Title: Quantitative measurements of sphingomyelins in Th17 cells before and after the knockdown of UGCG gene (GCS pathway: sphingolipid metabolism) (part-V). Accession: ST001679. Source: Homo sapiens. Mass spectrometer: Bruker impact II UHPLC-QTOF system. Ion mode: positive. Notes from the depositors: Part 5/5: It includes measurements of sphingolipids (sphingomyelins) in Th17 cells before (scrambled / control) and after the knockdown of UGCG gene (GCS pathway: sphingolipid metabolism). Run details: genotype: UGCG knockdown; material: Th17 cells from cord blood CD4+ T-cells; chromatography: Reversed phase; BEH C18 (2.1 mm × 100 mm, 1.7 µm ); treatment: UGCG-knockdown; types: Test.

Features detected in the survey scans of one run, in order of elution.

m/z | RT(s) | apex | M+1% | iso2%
246.874 | 918 | 1.1e3 | - | -
288.056 | 918 | 1.1e3 | - | -
261.100 | 919 | 1.6e3 | - | -
283.048 | 919 | 1.4e3 | - | -
291.053 | 919 | 1.1e3 | - | -
256.903 | 920 | 4.9e3 | - | -
228.907 | 920 | 3.5e3 | - | -
266.923 | 920 | 1.1e3 | - | -
232.902 | 920 | 1.0e3 | - | -
263.098 | 920 | 7.9e2 | - | -
243.906 | 920 | 8.1e2 | - | -
230.905 | 921 | 3.0e3 | - | -
243.883 | 921 | 1.5e3 | - | -
245.905 | 921 | 8.1e2 | - | -
233.888 | 921 | 2.8e3 | - | -
289.020 | 921 | 1.4e3 | 26 | -
219.862 | 921 | 8.5e2 | - | -
268.919 | 922 | 1.4e3 | - | -
289.037 | 922 | 9.3e2 | - | -
273.006 | 923 | 1.3e3 | - | -
322.892 | 923 | 7.6e2 | - | -
341.772 | 924 | 1.0e3 | - | -
250.038 | 924 | 8.6e2 | - | -
287.021 | 926 | 2.6e3 | 26 | -
277.876 | 926 | 2.0e3 | - | -
275.005 | 927 | 7.8e2 | - | -
279.874 | 927 | 1.6e3 | - | -
249.881 | 927 | 9.4e2 | - | -
339.774 | 927 | 9.0e2 | - | -
258.898 | 935 | 9.6e2 | - | -
268.920 | 937 | 1.3e3 | - | -
252.949 | 938 | 1.1e3 | - | -
352.045 | 938 | 8.4e2 | - | -
635.869 | 938 | 7.6e2 | 37 | -
284.897 | 939 | 3.1e3 | - | -
268.915 | 963 | 8.7e2 | - | -
211.121 | 967 | 8.1e2 | - | -
211.121 | 986 | 7.7e2 | - | -
244.114 | 997 | 7.9e2 | - | -
